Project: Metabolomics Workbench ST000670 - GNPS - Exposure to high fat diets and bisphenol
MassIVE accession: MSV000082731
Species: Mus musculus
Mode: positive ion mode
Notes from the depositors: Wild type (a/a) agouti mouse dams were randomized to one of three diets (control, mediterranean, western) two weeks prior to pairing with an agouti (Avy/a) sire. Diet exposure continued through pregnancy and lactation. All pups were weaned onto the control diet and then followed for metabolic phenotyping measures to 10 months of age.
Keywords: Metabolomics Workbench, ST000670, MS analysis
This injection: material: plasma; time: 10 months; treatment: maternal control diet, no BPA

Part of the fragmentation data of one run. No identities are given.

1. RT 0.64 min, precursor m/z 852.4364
dominant [over 50%]: 437.1949, 438.1995

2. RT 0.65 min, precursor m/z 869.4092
dominant [over 50%]: 454.1728, 455.1700
major [20 to 50%]: 453.1690
trace [up to 5%]: 437.1949, 438.1987

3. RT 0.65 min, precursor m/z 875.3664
dominant [over 50%]: 454.1716, 455.1700
major [20 to 50%]: 453.1683, 875.3583
minor [5 to 20%]: 460.2698, 461.2731, 869.3758
trace [up to 5%]: 119.0846, 415.2110, 416.2146, 461.2357

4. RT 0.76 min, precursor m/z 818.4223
dominant [over 50%]: 387.1935, 415.2119
major [20 to 50%]: 404.2205, 432.2372, 818.4242
minor [5 to 20%]: 119.0853, 281.1379, 331.1299, 516.3312
trace [up to 5%]: 135.0809, 295.1177, 397.1991, 460.2703, 801.4020

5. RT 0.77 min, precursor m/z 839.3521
dominant [over 50%]: 453.1685
major [20 to 50%]: 425.1493
minor [5 to 20%]: 387.1936, 415.2125, 839.3544
trace [up to 5%]: 331.1312, 404.2207, 432.2379, 818.4247

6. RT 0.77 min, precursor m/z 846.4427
dominant [over 50%]: 415.2124
major [20 to 50%]: 432.2397
minor [5 to 20%]: 119.0861, 281.1395, 846.4454
trace [up to 5%]: 135.0807, 295.1186, 397.2018, 453.1686

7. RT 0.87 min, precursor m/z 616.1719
dominant [over 50%]: 453.1676, 616.1766
minor [5 to 20%]: 557.1638
trace [up to 5%]: 498.1488, 543.1527, 555.3915, 599.4341, 614.2128

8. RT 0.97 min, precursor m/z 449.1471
dominant [over 50%]: 393.0859, 449.1480
major [20 to 50%]: 337.0230
minor [5 to 20%]: 260.9916
trace [up to 5%]: 57.0715, 83.0512, 119.0850, 133.0637, 141.0699, 147.1167, 151.0157, 163.0135, 175.0143, 315.0998, 321.0494, 335.9417, 355.0446, 389.3435, 391.8418, 397.0831, 432.1620, 432.2402

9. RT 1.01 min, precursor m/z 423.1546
dominant [over 50%]: 407.1836, 423.1578
minor [5 to 20%]: 321.2417, 350.1003, 365.1376, 406.1666, 407.1336
trace [up to 5%]: 176.0189, 294.0380, 320.2271, 349.0873, 351.0919, 406.1857, 407.2466

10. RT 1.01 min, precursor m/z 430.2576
dominant [over 50%]: 133.0640, 251.1281, 407.1840
major [20 to 50%]: 423.1570, 430.2564
minor [5 to 20%]: 365.1399, 385.2032, 406.1667
trace [up to 5%]: 59.0610, 88.1123, 119.0843, 251.0151, 279.1231, 321.2461, 349.1071, 350.1039, 413.2082, 413.3566, 423.2096, 423.2336, 423.3319, 423.3570

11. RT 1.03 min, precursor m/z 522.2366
dominant [over 50%]: 449.1489
major [20 to 50%]: 393.0856
minor [5 to 20%]: 337.0244, 433.1760, 442.2542, 478.2376, 505.2249, 522.2410
trace [up to 5%]: 119.0512, 260.9910, 263.1283, 385.1620, 397.2000, 397.2099, 411.1036, 437.1915, 442.2956, 453.1414, 461.2247, 478.2133, 478.2737, 509.2113

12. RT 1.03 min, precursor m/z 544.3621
dominant [over 50%]: 449.1487, 544.3618
major [20 to 50%]: 88.1124, 393.0855
minor [5 to 20%]: 260.9887, 337.0249, 433.1769, 478.2355, 505.2296, 522.2372
trace [up to 5%]: 102.1281, 119.0881, 261.1183, 415.2094, 453.1456, 457.2891, 466.1727, 471.1312, 499.2645, 522.2897, 522.3664, 526.3277

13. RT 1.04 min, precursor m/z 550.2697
dominant [over 50%]: 544.3638
major [20 to 50%]: 449.1506
minor [5 to 20%]: 393.0861, 439.2680, 457.2674, 505.2186, 522.2385, 533.2546, 550.2656
trace [up to 5%]: 136.0834, 184.0741, 337.0367, 355.2829, 477.1860, 494.1949, 497.3615, 509.2126, 533.3926, 542.6041, 544.1313, 544.2090, 544.4120

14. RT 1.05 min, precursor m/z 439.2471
dominant [over 50%]: 119.0846, 372.3119, 422.3287
major [20 to 50%]: 261.1115, 349.0971, 405.1592, 422.1989, 439.2455
minor [5 to 20%]: 129.0492, 133.0651, 293.0288, 305.1742, 368.3010, 386.3155
trace [up to 5%]: 140.0663, 239.1477, 250.9761, 337.1776, 386.2809, 397.2686, 405.1790, 422.2799

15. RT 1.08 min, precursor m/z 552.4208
dominant [over 50%]: 473.2668, 490.2882, 517.3859
major [20 to 50%]: 431.2160, 435.3131, 468.3077, 490.3535, 535.3976
minor [5 to 20%]: 184.0727, 373.2698, 421.2904, 451.1685, 468.3280, 473.3415, 473.3736, 490.3906, 494.3212, 499.3761
trace [up to 5%]: 415.2059, 431.2429, 473.2320, 481.3725

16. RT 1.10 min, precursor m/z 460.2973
dominant [over 50%]: 119.0842, 415.2120
major [20 to 50%]: 135.0789
minor [5 to 20%]: 281.1385, 401.3076, 419.1846, 456.2888
trace [up to 5%]: 107.0842, 117.0676, 129.0524, 133.0649, 147.0648, 156.1368, 263.1219, 295.1202, 383.2947, 391.1652, 397.1985, 401.2410, 425.2379, 456.1677, 456.2569

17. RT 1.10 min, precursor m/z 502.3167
dominant [over 50%]: 494.3235
major [20 to 50%]: 184.0723
minor [5 to 20%]: 476.3152, 502.3141
trace [up to 5%]: 88.1120, 119.0844, 161.1311, 261.1107, 263.1280, 311.2580, 415.2124, 439.2500, 457.2604, 460.2693

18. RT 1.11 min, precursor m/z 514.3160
dominant [over 50%]: 494.3234
major [20 to 50%]: 502.3146
minor [5 to 20%]: 184.0723, 261.1116, 415.2083, 476.3142, 514.3201
trace [up to 5%]: 100.1115, 119.0835, 135.0795, 161.1305, 263.1254, 311.2545, 439.2423, 456.2970, 457.2676, 460.2615, 476.3000, 497.0993, 497.2535, 502.3455, 502.4054

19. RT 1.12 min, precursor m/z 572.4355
dominant [over 50%]: 518.3253
major [20 to 50%]: 542.3232, 572.4391
minor [5 to 20%]: 133.0840, 184.0733, 500.3160, 516.3113, 524.3148, 525.1824, 542.2105, 542.3859, 555.4016, 555.4279
trace [up to 5%]: 177.1134, 327.2038, 337.0214, 415.2495, 457.2301, 459.2625, 494.3298, 542.2894, 555.2846

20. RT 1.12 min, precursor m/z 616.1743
dominant [over 50%]: 616.1777
minor [5 to 20%]: 518.3252, 557.1655, 572.4395
trace [up to 5%]: 133.0847, 177.1116, 184.0742, 229.2192, 415.2559, 498.1446, 500.3089, 516.3171, 525.1782, 542.3140, 542.3321, 542.4024, 555.4061, 572.2178, 572.2745, 599.4343, 614.1939, 614.2334

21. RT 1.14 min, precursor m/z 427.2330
dominant [over 50%]: 419.1803
major [20 to 50%]: 398.3282, 427.2327
minor [5 to 20%]: 59.0613, 398.2042
trace [up to 5%]: 133.0641, 135.0747, 263.1267, 285.1062, 329.1165, 385.1758, 398.2245, 402.3067, 410.2928, 419.2576, 419.2815, 419.3179

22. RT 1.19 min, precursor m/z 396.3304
dominant [over 50%]: 301.1386, 379.3067
major [20 to 50%]: 149.0230, 239.1470, 279.0959, 279.1613, 396.3278
minor [5 to 20%]: 89.0607, 133.0854, 135.0793, 205.0871, 265.1195, 274.2771, 301.1743, 324.2345
trace [up to 5%]: 57.0717, 119.0899, 149.0363, 151.0964, 223.0938, 324.2162, 343.2546

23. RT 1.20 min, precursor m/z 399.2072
dominant [over 50%]: 397.2010
major [20 to 50%]: 135.0796, 399.2064
minor [5 to 20%]: 85.0294, 119.0839, 133.0636, 136.0824, 199.0700, 207.1014, 208.1075, 263.1251, 264.1331, 265.1329, 299.1592
trace [up to 5%]: 120.0922, 134.0687, 149.0961, 200.1188, 338.9733, 381.3140, 397.2445, 397.3299

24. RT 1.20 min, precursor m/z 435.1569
dominant [over 50%]: 397.2000, 399.3268
major [20 to 50%]: 399.2066, 435.1580
minor [5 to 20%]: 135.0762, 199.0748, 207.1005, 263.1290, 399.2523
trace [up to 5%]: 119.0833, 127.0816, 133.0635, 157.0932, 209.1105, 265.1372, 269.1714, 292.9834, 299.1573, 333.1749, 356.9779, 398.3166, 399.2932

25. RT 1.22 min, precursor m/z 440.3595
dominant [over 50%]: 423.3306, 425.3446
major [20 to 50%]: 133.0808
minor [5 to 20%]: 89.0572, 133.0655, 283.1840, 291.1562
trace [up to 5%]: 57.0775, 59.0483, 71.0877, 101.0758, 115.0747, 133.1030, 177.1096, 229.2141, 239.1454

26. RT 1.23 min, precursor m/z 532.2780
dominant [over 50%]: 385.2728, 526.2924
major [20 to 50%]: 496.3335, 512.3346, 532.2778
minor [5 to 20%]: 104.1081, 184.0718, 440.3388, 473.2065, 508.2831, 526.3508
trace [up to 5%]: 131.0834, 327.1985, 337.2707, 343.2830, 403.2267, 425.3596, 467.2566, 512.3809, 512.4160, 515.3691, 530.6227

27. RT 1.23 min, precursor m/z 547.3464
dominant [over 50%]: 547.3475
major [20 to 50%]: 526.2921, 532.2802
minor [5 to 20%]: 184.0727, 185.0764, 186.0777, 385.2741, 496.3227, 512.3322, 532.3911
trace [up to 5%]: 127.0022, 187.0772, 354.2835, 440.3477, 473.2043, 473.2185, 478.3093, 496.3964, 526.3493, 529.3311, 532.3228, 544.3224

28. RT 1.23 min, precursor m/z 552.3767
dominant [over 50%]: 547.3486
major [20 to 50%]: 184.0720, 494.3217
minor [5 to 20%]: 185.0759, 186.0780, 385.2702, 512.3362, 526.2915, 532.2772, 552.3724
trace [up to 5%]: 104.1117, 187.0826, 277.2126, 476.3157, 496.3115, 496.3217, 526.3516, 529.3300, 529.3495, 532.3315, 532.3830, 545.5876

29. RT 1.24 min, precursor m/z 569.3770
dominant [over 50%]: 184.0726, 507.2483, 566.3205
major [20 to 50%]: 551.3306
minor [5 to 20%]: 104.1070, 185.0759
trace [up to 5%]: 105.1103, 124.9998, 146.9811, 361.2725, 383.2540, 567.5263

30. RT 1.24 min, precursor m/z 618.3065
dominant [over 50%]: 590.3201, 618.3059
major [20 to 50%]: 531.2463, 569.3390, 606.2939
minor [5 to 20%]: 507.2423, 547.2192, 558.2925
trace [up to 5%]: 184.0738, 367.1972, 407.2574, 451.1672, 473.1986, 502.2611, 551.3309, 559.1586, 568.3746, 588.4337, 589.4329, 590.4706, 603.1858, 606.4085
